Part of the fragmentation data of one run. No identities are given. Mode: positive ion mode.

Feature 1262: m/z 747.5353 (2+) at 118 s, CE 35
small, 0-25%: 341.3426 385.3694 1004.6240 173.4533 397.2444 199.1251 175.0966 916.5670 131.0703 134.0894 309.1914 283.1750 872.5428 1301.9427 1213.8806 1212.8746 739.5221 1080.7935 730.5399 1300.9336 353.2186 441.2700 1256.9083 1125.8308 1169.8655 960.5986 1257.9056 1345.9579 1092.6794 243.1518 265.1653 297.3152 | large, 25-100%: 133.0860 177.1123 173.4628 221.1386

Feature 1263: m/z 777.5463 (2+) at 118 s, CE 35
small, 0-25%: 313.3108 147.3615 147.3510 199.1255 357.3382 1092.6786 283.1757 147.3409 309.1912 175.0966 964.7088 146.0941 147.3807 161.1172 432.0136 219.1236 1189.4496 161.1329 147.3699 371.2272 256.8694 256.4748 182.2172 235.9032 | large, 25-100%: 133.0860 177.1122 173.4618 255.2322 221.1385

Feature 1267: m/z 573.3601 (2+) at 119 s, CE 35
small, 0-25%: 251.1432 177.1124 1025.6201 920.5595 1007.5899 329.1902 253.1587 373.2162 225.1274 221.1387 802.1126 743.7809 377.1726 269.1551 297.5244 905.7850 189.9763 206.0528 158.9285 182.3716 118.6082 180.2079 134.3831 163.6488 153.0696 125.8734 | large, 25-100%: 1024.6200 173.4612 133.0859

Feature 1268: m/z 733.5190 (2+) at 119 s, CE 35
small, 0-25%: 255.2324 221.1386 134.0895 313.3104 303.9437 751.7145 199.1255 355.2278 1219.3466 1196.3521 816.4306 658.2382 538.4796 1229.8713 377.6885 242.7068 229.6526 378.6476 173.3482 178.1159 170.3823 152.6991 137.6764 134.1500 | large, 25-100%: 133.0859 173.4634 177.1123 173.4539

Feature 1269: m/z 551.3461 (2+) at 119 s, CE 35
small, 0-25%: 133.0859 173.4576 963.5687 225.1278 251.1433 329.1911 981.6007 147.3535 177.1123 | large, 25-100%: 105.0698 980.5947

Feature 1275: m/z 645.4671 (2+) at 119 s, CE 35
small, 0-25%: 173.4619 221.1385 637.4547 147.3568 629.4471 117.0908 134.0893 313.3108 283.1754 199.1259 199.6270 178.1156 1053.7655 917.5726 173.4528 243.1519 397.2446 357.3348 965.7122 327.2025 131.0703 353.2175 741.4690 222.1411 265.1648 784.4902 829.5227 147.3459 828.5160 229.6521 1254.7690 1141.8199 147.3663 830.5289 | large, 25-100%: 133.0859 177.1123

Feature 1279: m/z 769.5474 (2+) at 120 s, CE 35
small, 0-25%: 221.1387 761.5327 341.3422 309.1903 1276.7241 131.0711 769.5491 265.1656 1443.6290 155.0991 237.7033 199.1240 195.7790 173.0699 184.1762 133.3134 | large, 25-100%: 133.0860 173.4611 177.1121

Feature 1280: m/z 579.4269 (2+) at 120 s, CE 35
small, 0-25%: 199.1254 313.3100 218.4971 1028.9407 297.8371 920.6871 193.7988 289.5986 337.4983 199.6271 241.9637 138.1939 142.5300 134.0889 180.9451 115.7413 | large, 25-100%: 173.4587 133.0860 177.1123

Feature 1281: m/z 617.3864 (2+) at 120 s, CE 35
small, 0-25%: 177.1118 251.1432 1095.6410 131.0855 225.1278 1113.6852 373.2162 850.3362 318.9917 839.7476 210.5159 721.2185 411.6038 155.2726 300.2345 220.8329 171.4401 134.0889 151.3134 199.4472 169.0215 123.3354 112.0720 148.1330 118.7054 | large, 25-100%: 173.4588 1112.6722 133.0860 1008.6058

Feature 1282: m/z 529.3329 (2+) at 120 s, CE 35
small, 0-25%: 133.0859 173.4561 225.1274 251.1437 919.5397 147.3539 177.1123 329.1902 373.2153 173.4654 | large, 25-100%: 105.0698 936.5684

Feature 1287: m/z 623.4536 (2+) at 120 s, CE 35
small, 0-25%: 177.1122 221.1388 445.0004 452.2993 289.4791 260.9326 214.2055 194.9329 180.5889 150.2463 140.0554 135.9751 148.6185 116.9693 118.5791 | large, 25-100%: 173.4610 133.0860

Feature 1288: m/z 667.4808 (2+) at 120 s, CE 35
small, 0-25%: 147.3687 1219.2405 277.0784 477.6326 197.4729 196.9142 394.5658 253.4766 147.3881 167.0625 223.8442 147.3191 147.3377 122.8656 131.7497 | large, 25-100%: 133.0860 173.4645 173.4547 147.3586 177.1125 147.3472 147.3778

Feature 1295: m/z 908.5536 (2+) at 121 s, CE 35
small, 0-25%: 225.1277 683.3997 177.1123 221.1388 269.1540 373.2194 165.0911 371.2028 1422.1444 1178.7947 400.6095 253.1593 327.1759 848.7404 695.1386 262.5689 550.2319 487.1355 197.3916 147.0810 146.3120 | large, 25-100%: 908.5521 173.4597 787.4619 329.1906 251.1433 891.5250 477.2802

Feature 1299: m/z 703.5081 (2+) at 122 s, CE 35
small, 0-25%: 147.3719 811.4996 147.3421 858.7479 690.9299 147.3330 893.1555 269.6704 556.3465 188.1642 210.2225 542.0847 151.7024 147.3821 133.8755 155.5497 146.0089 171.0254 | large, 25-100%: 173.4584 133.0859 177.1124 147.3519 147.3619

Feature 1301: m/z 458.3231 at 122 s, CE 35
large, 25-100%: 89.0597 71.0855 121.0648 133.0861 85.1013 458.3199 165.0913 93.0700 246.0473 84.0566

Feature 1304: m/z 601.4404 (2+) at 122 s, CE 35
small, 0-25%: 221.1384 134.0893 585.4222 178.1158 117.0912 593.4313 1009.7374 313.3103 724.4474 829.5239 629.8740 472.7895 283.1738 801.4338 357.3382 199.1263 230.1539 402.4475 311.1887 168.5629 359.9964 151.2753 160.7822 185.9233 131.0706 140.4686 146.2970 | large, 25-100%: 133.0859 177.1123 173.4571

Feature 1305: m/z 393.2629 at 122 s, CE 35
small, 0-25%: 89.0597 318.0913 285.9116 | large, 25-100%: 393.2623

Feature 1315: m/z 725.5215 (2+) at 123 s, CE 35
small, 0-25%: 221.1388 199.1255 960.5907 717.5068 309.1917 1169.8596 1036.7644 1206.6287 131.0701 341.3440 385.3684 170.9498 180.0245 303.2517 1168.3762 916.5559 872.5374 322.9756 355.5519 237.6801 229.6518 280.3916 394.4016 283.6762 160.7179 177.4135 215.4511 198.5312 160.5240 164.0067 135.1159 | large, 25-100%: 133.0859 173.4612 177.1122 725.5210

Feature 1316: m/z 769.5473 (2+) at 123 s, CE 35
small, 0-25%: 761.5337 1004.6227 341.3416 385.3678 1124.8182 413.8174 672.5908 724.7538 131.0702 276.8351 1230.5815 265.1642 282.1922 285.1904 208.1422 330.1484 199.1255 210.4387 254.5535 318.2515 150.9844 140.0276 144.2742 | large, 25-100%: 133.0859 177.1122 173.4640 173.4543 221.1382 769.5501

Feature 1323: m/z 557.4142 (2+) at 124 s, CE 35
small, 0-25%: 221.6399 147.3488 335.2585 147.3378 245.1396 541.3935 505.3541 523.3613 941.8168 570.8672 423.2749 235.9764 596.5469 416.7395 173.7481 170.2616 265.1079 168.7778 239.1501 147.3881 198.6920 147.3779 343.2182 206.9818 241.9777 147.3293 137.6353 147.3974 109.1013 149.7135 147.3677 | large, 25-100%: 133.0860 173.4630 177.1122 147.3584 173.4539

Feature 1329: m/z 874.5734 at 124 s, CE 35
small, 0-25%: 872.7488 633.6061 463.1440 682.1624 157.1120 155.0411 109.1013 102.8793 116.1084 | large, 25-100%: 874.5777 227.2009

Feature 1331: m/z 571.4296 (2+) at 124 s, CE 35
small, 0-25%: 555.4120 173.4526 415.2556 808.3057 273.1381 134.0895 531.4564 393.5718 336.8889 341.3422 438.7524 130.8978 205.3445 235.4702 161.8196 156.3723 144.8178 310.1740 148.3754 128.7136 145.0682 124.0807 | large, 25-100%: 173.4619 133.0860 177.1122

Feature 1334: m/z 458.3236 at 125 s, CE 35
large, 25-100%: 71.0855 121.0647 89.0596 87.0441 458.3208 133.0861 248.7726 93.0696 209.1169 140.1719 126.0874

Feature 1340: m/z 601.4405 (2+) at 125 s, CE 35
small, 0-25%: 199.1256 117.0911 134.0893 921.6943 313.3109 877.6641 178.1158 199.6273 243.1516 965.7167 243.6533 593.4262 358.3405 283.1748 679.4164 354.2223 966.7239 353.2197 723.4401 785.4936 1191.2235 1009.7450 155.0990 239.1488 652.4117 1088.6608 653.4173 416.2590 460.0103 767.4671 531.2747 413.1238 | large, 25-100%: 133.0859 177.1123 221.1384 173.4609

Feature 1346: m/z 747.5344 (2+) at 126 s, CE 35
small, 0-25%: 173.4538 341.3451 887.1343 1088.4425 682.9258 710.7096 442.9619 301.2513 572.1435 155.0993 730.5418 582.9537 180.9305 134.0895 277.2949 131.0702 162.3248 143.2828 170.1583 138.0178 132.4602 152.4592 | large, 25-100%: 133.0860 173.4631 177.1123 221.1385

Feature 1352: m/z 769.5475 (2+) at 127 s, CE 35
small, 0-25%: 221.1387 341.3407 769.5471 131.0703 199.1261 1093.6774 229.6520 761.5390 877.9576 399.1616 914.5511 1048.9166 307.1875 251.0724 171.8739 191.0803 175.0965 213.1004 173.5438 356.4615 231.5436 233.4175 208.6994 263.4622 | large, 25-100%: 133.0859 173.4633 177.1122 173.4537

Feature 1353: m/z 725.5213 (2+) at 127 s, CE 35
small, 0-25%: 221.1389 173.4653 353.2169 341.3422 1168.8446 1124.8199 265.1649 309.1905 1141.0437 649.0717 207.6387 283.1750 715.9411 161.1174 479.4412 389.8877 575.4500 199.1248 151.0524 144.6280 136.3221 127.5682 | large, 25-100%: 133.0860 173.4561 177.1123 725.5204

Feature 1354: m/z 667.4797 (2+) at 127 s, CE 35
small, 0-25%: 173.4644 221.1386 147.3549 199.1258 147.3644 313.3109 353.2176 147.3741 1008.7347 975.7906 243.1518 147.4121 388.9209 357.3373 147.3840 147.3435 495.2279 239.1625 229.1299 182.7481 159.2937 153.2298 147.3935 144.0465 149.6498 147.3354 143.4283 136.6879 | large, 25-100%: 133.0860 177.1124 173.4552

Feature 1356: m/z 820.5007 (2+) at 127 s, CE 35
small, 0-25%: 373.2172 269.1543 173.4658 327.1739 253.1593 221.1387 175.0964 311.1654 313.1798 507.2961 635.3856 283.1743 463.2719 803.5624 165.0916 595.4026 417.2433 147.0804 419.2458 1465.8171 1473.1133 252.3897 | large, 25-100%: 820.4999 699.4109 803.4730 595.3483 329.1907 251.1433 173.4562 225.1278 177.1123 477.2804

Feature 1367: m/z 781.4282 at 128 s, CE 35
small, 0-25%: 603.2347 698.0106 621.4589 195.8955 329.9162 146.1720 143.1718 113.0565 123.0462 129.0171 120.9741 89.0596 95.1024 | large, 25-100%: 781.4299

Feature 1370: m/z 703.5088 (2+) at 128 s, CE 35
small, 0-25%: 221.1386 147.3569 341.3417 147.3665 199.1252 147.3465 1168.8455 131.0702 134.0894 1060.1533 700.3415 397.2448 456.1636 147.4040 162.7672 243.0099 295.5479 147.3764 243.1518 308.2817 247.6626 196.7800 448.7918 136.8586 164.7919 172.5840 234.7716 437.9435 137.6849 143.9381 172.0589 125.1335 147.3354 | large, 25-100%: 133.0859 177.1123 173.4580

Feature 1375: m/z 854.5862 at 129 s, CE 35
large, 25-100%: 133.0862 247.2067 291.2328 471.0497 752.1113 277.2153 545.2705 242.7481 247.7364 184.0725 109.1013 148.1508 129.0371 155.0951 93.1318

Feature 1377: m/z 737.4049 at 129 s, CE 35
small, 0-25%: 612.4988 468.4254 128.0209 364.3135 719.4620 219.1772 159.1019 249.7560 171.7993 89.0600 133.0860 123.1384 100.9141 108.8655 109.1155 | large, 25-100%: 737.4033

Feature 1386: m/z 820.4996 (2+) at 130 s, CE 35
small, 0-25%: 269.1541 477.2802 373.2179 397.2438 1061.3965 1275.0016 992.8413 265.3267 574.6361 248.7192 191.4224 760.4941 175.1699 227.1272 196.7862 179.2439 191.8280 150.5681 | large, 25-100%: 173.4618 699.4112 820.5067 803.5729 595.3488 177.1122 329.1906 803.4719 635.3854 225.1275 251.1435 221.1384

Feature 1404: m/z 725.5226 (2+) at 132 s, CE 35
small, 0-25%: 725.5225 341.3422 353.2180 717.5089 960.5978 385.3681 199.1256 717.0101 1080.7987 265.1644 309.1919 1048.6422 273.6786 243.1514 134.0891 1212.8715 199.6273 992.7487 1168.8580 859.2685 1124.8237 1300.9370 828.5154 327.2019 207.6390 283.1747 872.5438 297.3149 290.3387 589.3372 1125.8363 229.6524 | large, 25-100%: 133.0860 173.4599 177.1122 221.1386

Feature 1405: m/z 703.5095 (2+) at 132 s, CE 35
small, 0-25%: 147.3539 147.3643 341.3430 199.1257 694.9929 686.5150 134.0892 1125.8281 265.1642 385.3695 147.3832 175.0969 1212.8755 1081.7999 695.4978 855.5174 221.6399 723.4437 207.6397 1080.7944 1213.8704 916.5635 504.3098 1036.7759 993.7595 872.5446 131.0703 309.1909 289.3725 147.3433 353.2187 302.2774 | large, 25-100%: 133.0859 177.1123 221.1384 173.4577

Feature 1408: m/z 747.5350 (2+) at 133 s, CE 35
small, 0-25%: 173.4659 221.1385 131.0704 1004.6132 1294.5411 1257.9125 935.0020 532.7212 170.3264 579.9889 249.0567 155.0994 168.9230 200.5599 159.3465 187.4322 171.4373 149.9252 137.2015 | large, 25-100%: 133.0859 173.4568 177.1122

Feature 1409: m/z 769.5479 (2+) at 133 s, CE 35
small, 0-25%: 199.1257 769.5510 265.1654 173.4525 943.5706 309.1907 341.3417 1213.8893 161.1169 353.2191 229.6510 385.3672 134.0891 761.5362 243.1522 872.5398 757.4830 260.2967 952.3760 234.6796 175.0960 852.8054 900.4339 603.9119 368.9793 271.7122 483.6161 296.7848 162.2897 144.8611 | large, 25-100%: 133.0860 173.4616 177.1123 221.1385

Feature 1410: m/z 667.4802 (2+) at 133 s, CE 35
small, 0-25%: 221.1385 313.3104 283.1755 199.1257 872.5421 397.2438 309.1910 917.5695 353.2188 243.1517 357.3369 916.5681 894.1300 553.7606 911.1127 395.1644 249.0702 977.7063 180.3290 265.1647 936.3746 131.0707 531.8055 175.0965 134.0893 235.2372 216.3271 198.4587 170.9355 133.4780 132.3273 | large, 25-100%: 133.0859 173.4611 177.1123

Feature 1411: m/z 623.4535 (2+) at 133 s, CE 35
small, 0-25%: 221.1388 199.1251 784.4955 173.4525 313.3117 117.0910 357.3383 309.1922 920.6857 283.1756 916.5688 964.7153 229.6524 1052.7682 1009.7366 756.2428 289.8871 685.0873 1040.4899 634.7362 511.3433 441.2679 1084.1429 635.6035 1112.8893 344.4129 256.1939 231.6532 124.0804 120.6316 122.5495 118.8678 | large, 25-100%: 133.0860 173.4620 177.1124

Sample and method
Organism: Homo sapiens
Mass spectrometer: Obitrap ID-X Tribrid
Time: 2-10 days (fresh, pre-placement)
Material: tibial bone
Clinical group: deceased body donor
Method: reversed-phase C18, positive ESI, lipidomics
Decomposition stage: Fresh
Title: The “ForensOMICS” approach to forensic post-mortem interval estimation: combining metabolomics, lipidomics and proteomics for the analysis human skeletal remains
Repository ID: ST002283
